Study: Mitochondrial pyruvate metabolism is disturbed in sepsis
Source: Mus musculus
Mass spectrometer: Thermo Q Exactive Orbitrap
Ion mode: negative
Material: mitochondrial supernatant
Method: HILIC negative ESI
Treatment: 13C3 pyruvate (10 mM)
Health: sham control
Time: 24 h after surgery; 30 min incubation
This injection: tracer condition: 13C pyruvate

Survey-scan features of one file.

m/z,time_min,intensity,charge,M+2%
151.076,25.37,3.1e5,-,-
253.155,25.37,3.0e5,-,-
426.340,25.38,1.7e6,-,-
328.230,25.38,3.4e5,-,-
312.126,25.39,1.2e6,-,-
536.370,25.39,4.4e5,-,-
553.385,25.40,1.3e6,1,-
425.337,25.41,6.8e6,-,-
98.061,25.41,4.0e6,-,-
467.312,25.41,1.1e6,-,-
154.124,25.41,1.0e6,-,-
413.301,25.41,1.0e6,1,-
580.470,25.41,5.9e5,-,-
484.338,25.41,5.6e5,-,-
258.189,25.41,4.8e5,-,-
304.194,25.41,4.1e5,-,-
537.354,25.41,3.8e5,-,-
399.285,25.41,3.6e5,-,-
271.173,25.41,3.4e5,-,-
538.386,25.41,3.1e5,-,-
317.206,25.42,1.6e6,-,-
481.328,25.42,1.2e6,1,-
498.354,25.42,9.0e5,1,-
555.365,25.42,3.0e5,-,-
356.261,25.42,3.3e5,-,-
241.163,25.43,8.5e6,1,-
293.162,25.43,3.7e5,-,-
291.170,25.43,3.1e5,-,-
253.144,25.44,1.2e6,-,-
265.199,25.44,4.4e5,-,-
171.150,25.45,2.0e6,-,-
210.113,25.45,9.9e5,-,-
264.243,25.45,6.2e5,-,-
355.294,25.45,5.9e5,-,-
240.155,25.45,3.9e5,-,-
242.164,25.45,3.4e5,-,-
277.191,25.45,3.3e5,-,-
130.087,25.45,3.0e5,-,-
209.154,25.46,3.4e5,-,-
257.186,25.47,3.6e6,-,-
184.170,25.47,1.6e6,-,-
523.375,25.47,1.4e6,1,-
342.190,25.47,8.2e5,-,-
228.151,25.47,3.1e5,-,-
372.257,25.47,3.1e5,-,-
126.092,25.47,3.0e5,-,-
233.118,25.48,2.2e6,-,-
525.391,25.48,1.9e6,1,-
255.171,25.48,5.1e5,-,-
344.261,25.50,1.0e6,-,-
284.241,25.50,3.9e5,-,-
142.124,25.51,6.2e6,-,-
198.150,25.51,2.9e6,-,-
285.225,25.51,1.8e6,-,-
325.211,25.51,1.2e6,-,-
272.149,25.51,7.4e5,-,-
371.290,25.53,3.8e5,-,-
234.121,25.53,3.4e5,-,-
343.258,25.54,5.4e6,-,-
350.231,25.54,8.7e5,-,-
357.310,25.54,7.3e5,-,-
512.378,25.54,4.4e5,-,-
144.111,25.54,3.4e5,-,-
213.149,25.55,8.2e5,-,-
315.179,25.55,3.6e5,-,-
199.153,25.56,3.6e5,-,-
283.238,25.57,2.1e6,-,-
511.375,25.57,1.3e6,-,-
397.306,25.57,1.3e6,1,-
143.127,25.57,5.8e5,-,-
338.288,25.57,4.9e5,-,-
386.253,25.57,4.2e5,-,-
138.020,25.57,3.5e5,-,-
345.245,25.58,2.1e6,-,-
99.009,25.58,8.2e5,-,-
356.278,25.58,3.9e5,-,-
359.253,25.59,1.3e6,-,-
297.180,25.59,3.6e5,-,-
139.076,25.60,9.9e5,-,-
320.198,25.60,9.7e5,-,-
322.195,25.60,3.4e5,-,-
343.302,25.62,1.6e6,-,-
339.227,25.63,1.7e6,-,-
337.284,25.64,2.2e6,-,-
342.299,25.65,7.5e6,-,-
260.165,25.65,6.3e5,-,-
160.893,25.65,4.7e5,-,-
340.230,25.65,3.8e5,-,-
127.113,25.65,3.7e5,-,-
336.180,25.65,3.0e5,-,-
211.134,25.66,6.5e6,1,-
214.144,25.66,2.4e6,1,-
283.173,25.66,5.3e5,-,-
183.139,25.68,1.3e6,-,-
282.170,25.69,3.0e6,-,-
252.160,25.69,2.0e6,1,-
338.195,25.69,8.3e5,-,-
310.237,25.69,5.1e5,-,-
255.179,25.70,3.8e5,-,-
113.024,25.71,2.1e6,-,-
226.181,25.71,1.9e6,1,-
227.128,25.71,1.8e6,-,-
201.149,25.71,1.5e6,-,-
329.287,25.71,9.7e5,-,-
193.123,25.71,6.3e5,-,-
196.170,25.72,6.2e5,-,-
328.284,25.74,4.8e6,-,-
286.201,25.74,1.8e6,-,-
318.227,25.74,1.0e6,-,-
495.343,25.74,3.6e5,-,-
196.134,25.76,2.3e6,-,-
359.225,25.77,4.0e5,-,-
327.227,25.78,2.0e6,-,-
363.227,25.78,8.4e5,-,-
324.180,25.78,7.4e5,-,-
337.211,25.79,8.9e5,-,-
243.159,25.81,1.2e6,-,-
527.370,25.81,3.2e5,-,-
287.204,25.81,3.1e5,-,-
243.179,25.82,2.0e6,-,-
308.185,25.82,1.4e6,-,-
155.108,25.82,7.6e5,-,-
252.196,25.83,1.5e6,-,-
262.144,25.83,5.8e5,-,-
251.152,25.83,3.2e5,-,-
301.220,25.85,3.1e5,-,-
223.133,25.86,1.1e6,-,-
185.118,25.87,4.1e5,-,-
250.217,25.87,3.9e5,-,-
264.196,25.88,2.5e6,-,-
298.274,25.88,1.2e6,1,-
321.253,25.88,4.6e5,-,-
415.316,25.89,6.0e5,-,-
310.201,25.89,8.6e6,1,-
329.243,25.89,2.0e6,-,-
102.056,25.89,2.0e6,-,-
223.028,25.90,4.0e6,-,-
283.190,25.90,3.8e5,-,-
269.222,25.90,3.7e5,-,-
240.059,25.93,2.1e6,-,-
192.139,25.93,8.7e5,-,-
100.077,25.93,8.7e5,-,-
330.246,25.93,3.5e5,-,-
248.165,25.93,3.4e5,-,-
230.175,25.93,3.3e5,-,-
240.062,25.94,8.6e5,-,-
224.027,25.94,6.4e5,-,-
335.209,25.94,5.9e5,-,-
368.206,25.94,5.1e5,-,-
297.046,25.94,4.3e5,-,-
309.181,25.94,4.1e5,-,-
370.233,25.94,4.0e5,-,-
336.193,25.94,3.6e5,-,-
393.238,25.94,3.5e5,-,-
325.200,25.95,5.9e5,-,-
240.196,25.95,3.4e5,-,-
325.284,25.96,3.7e5,-,-
225.025,25.97,3.8e5,-,-
445.186,25.97,3.2e5,-,-
319.214,25.97,3.1e5,-,-
411.321,25.98,7.4e5,-,-
399.285,25.98,3.5e5,-,-
339.190,25.98,3.3e5,-,-
186.150,26.00,1.9e6,-,-
292.191,26.00,1.8e6,1,-
241.056,26.00,1.4e6,-,-
304.167,26.00,3.9e5,-,-
156.895,26.00,3.8e5,-,-
285.189,26.00,3.2e5,-,-
102.932,26.00,3.1e5,-,-
291.170,26.01,6.8e5,-,-
170.910,26.01,5.6e5,-,-
260.165,26.01,3.4e5,-,-
338.268,26.01,3.1e5,-,-
327.263,26.02,4.7e5,-,-
282.225,26.02,4.2e5,-,-
187.061,26.02,3.0e5,-,-
334.248,26.03,3.7e6,-,-
316.211,26.03,1.3e6,1,-
176.909,26.03,8.5e5,-,-
484.375,26.03,4.9e5,-,-
159.894,26.03,3.9e5,-,-
173.909,26.04,5.6e5,-,-
175.909,26.04,3.5e5,-,-
423.321,26.04,3.4e5,-,-
322.201,26.05,9.2e5,-,-
267.207,26.06,7.5e5,-,-
335.251,26.06,7.0e5,-,-
182.155,26.06,3.1e5,-,-
178.911,26.07,3.5e5,-,-
469.364,26.08,4.5e5,-,-
492.344,26.08,3.3e5,-,-
271.173,26.08,3.2e5,-,-
174.908,26.10,6.0e5,-,-
354.226,26.11,7.7e6,1,-
383.290,26.11,5.9e5,-,-
385.305,26.13,3.6e6,1,-
237.136,26.13,5.2e5,-,-
172.909,26.13,3.7e5,-,-
393.347,26.13,3.7e5,-,-
